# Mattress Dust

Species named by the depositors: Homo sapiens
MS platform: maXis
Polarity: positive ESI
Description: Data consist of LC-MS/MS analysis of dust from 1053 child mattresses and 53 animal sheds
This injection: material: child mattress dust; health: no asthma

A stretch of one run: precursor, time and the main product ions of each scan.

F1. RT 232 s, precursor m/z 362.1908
[360.1838, 37],[362.1889, 100]

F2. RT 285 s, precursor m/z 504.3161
[215.1266, 100],[216.1319, 15],
[217.1310, 5],[504.3168, 13]

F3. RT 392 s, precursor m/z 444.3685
[95.0854, 5],[99.0439, 15],
[109.1013, 6],[119.0865, 4],
[133.1006, 8],[135.1159, 4],
[147.1163, 5],[161.1330, 4],
[245.2260, 14],[263.2367, 8],
[307.2634, 100],[308.2664, 24],
[325.2735, 22],[444.3679, 47]

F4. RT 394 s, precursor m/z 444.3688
[95.0850, 9],[99.0442, 14],
[107.0850, 6],[109.1011, 10],
[133.1000, 8],[147.1162, 6],
[149.1313, 6],[245.2263, 10],
[263.2371, 17],[307.2628, 100],
[308.2668, 29],[323.2567, 8],
[325.2728, 16],[444.3683, 49]

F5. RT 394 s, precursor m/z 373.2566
[254.2474, 47],[255.2508, 10],
[373.2556, 100]

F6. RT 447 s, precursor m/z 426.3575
[95.0848, 3],[109.1010, 3],
[123.1166, 2],[137.1326, 2],
[307.2632, 100],[308.2658, 22],
[309.2695, 2],[426.3572, 18]

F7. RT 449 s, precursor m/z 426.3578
[95.0848, 5],[109.1007, 5],
[121.1011, 2],[123.1156, 3],
[307.2626, 100],[308.2653, 25],
[309.2682, 3],[426.3570, 16]

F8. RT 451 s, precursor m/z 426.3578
[95.0855, 3],[107.0843, 3],
[109.1017, 7],[121.1005, 2],
[123.1157, 3],[135.1187, 3],
[307.2628, 100],[308.2663, 23],
[309.2681, 4],[405.1584, 3],
[426.3569, 22]

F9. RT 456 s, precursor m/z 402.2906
[283.2633, 100],[284.2660, 20],
[285.2706, 2],[296.2935, 11],
[297.2981, 15],[298.3024, 2],
[402.2896, 4]

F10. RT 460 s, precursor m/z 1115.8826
[283.2632, 27],[284.2643, 6],
[402.3574, 100],[403.3593, 27],
[404.3637, 5]

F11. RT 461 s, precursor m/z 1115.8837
[283.2628, 30],[284.2665, 6],
[402.3566, 100],[403.3593, 33],
[404.3576, 5]

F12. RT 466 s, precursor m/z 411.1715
[114.0898, 10],[132.1016, 51],
[150.1134, 16],[243.1627, 6],
[261.1730, 6],[283.2586, 5],
[287.1917, 6],[295.2620, 8],
[309.2785, 100],[313.2033, 7],
[331.2131, 9],[393.1663, 10],
[411.1687, 7]

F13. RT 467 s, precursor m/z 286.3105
[268.2983, 8],[269.3040, 2],
[284.3307, 100],[286.3106, 22]

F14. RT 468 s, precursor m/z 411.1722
[114.0934, 8],[132.1019, 69],
[261.1769, 7],[309.2792, 100],
[393.1679, 5]

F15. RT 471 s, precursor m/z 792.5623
[283.2632, 52],[284.2664, 10],
[285.2707, 2],[372.3464, 100],
[373.3483, 20],[374.3349, 4],
[375.3305, 3],[437.1812, 3],
[443.2044, 4],[711.4331, 3]

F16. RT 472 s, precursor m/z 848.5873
[309.2781, 45],[310.2818, 13],
[428.3726, 100],[429.3762, 22],
[430.3782, 5]

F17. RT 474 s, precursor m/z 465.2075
[365.1475, 3],[383.1565, 4],
[385.2923, 100],[386.2945, 32],
[387.2979, 4],[401.1650, 6],
[419.1768, 14],[420.1790, 3],
[437.1848, 13],[438.1929, 2]

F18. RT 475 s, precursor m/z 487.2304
[142.9387, 6],[365.1460, 14],
[367.2794, 8],[383.1558, 22],
[401.1673, 20],[402.1655, 6],
[407.2707, 4],[419.1769, 41],
[420.1819, 10],[421.1746, 4],
[437.1883, 22],[438.1863, 4],
[442.1914, 5],[487.2305, 100]

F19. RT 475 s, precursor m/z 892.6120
[309.2776, 48],[310.2819, 12],
[428.3726, 100],[429.3769, 31],
[430.3548, 12],[431.3523, 2]

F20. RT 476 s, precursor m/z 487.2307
[142.9376, 8],[365.1437, 19],
[367.2796, 5],[383.1548, 23],
[401.1678, 22],[402.1675, 7],
[407.2722, 5],[408.2799, 4],
[419.1757, 57],[420.1813, 12],
[421.1773, 5],[437.1852, 20],
[438.1882, 7],[487.2307, 100]

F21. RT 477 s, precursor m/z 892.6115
[309.2779, 41],[310.2835, 7],
[311.2834, 3],[428.3721, 100],
[429.3763, 26],[430.3813, 6]

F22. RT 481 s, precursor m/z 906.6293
[309.2794, 41],[310.2818, 7],
[398.3623, 100],[399.3659, 29],
[400.3559, 5]

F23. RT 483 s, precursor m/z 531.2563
[142.9393, 11],[173.1186, 8],
[255.2284, 4],[283.2656, 6],
[411.3074, 9],[451.2993, 7],
[529.3135, 7],[531.2562, 100]

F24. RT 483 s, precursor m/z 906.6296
[309.2773, 31],[310.2829, 7],
[398.3626, 100],[399.3640, 28],
[400.3610, 5]

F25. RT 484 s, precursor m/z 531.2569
[142.9372, 8],[199.1334, 6],
[215.1267, 7],[255.2316, 8],
[269.2451, 9],[411.3067, 11],
[451.3008, 5],[528.4263, 5],
[529.3135, 6],[531.2573, 100]

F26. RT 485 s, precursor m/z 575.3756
[575.2831, 36],[575.3763, 100]

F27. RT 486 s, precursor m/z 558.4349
[201.1120, 63],[202.1139, 6],
[283.2616, 100],[284.2667, 14],
[556.8552, 6],[558.4331, 25]

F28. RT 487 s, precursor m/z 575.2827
[142.9384, 2],[275.1484, 1],
[455.3343, 9],[456.3349, 2],
[471.3347, 1],[495.3283, 3],
[496.3308, 1],[573.2898, 1],
[575.2821, 100]

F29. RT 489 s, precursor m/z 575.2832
[215.1321, 1],[283.2653, 2],
[455.3329, 12],[456.3393, 2],
[495.3233, 2],[573.3873, 2],
[575.2817, 100]

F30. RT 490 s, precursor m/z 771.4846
[133.0836, 3],[771.4850, 100]
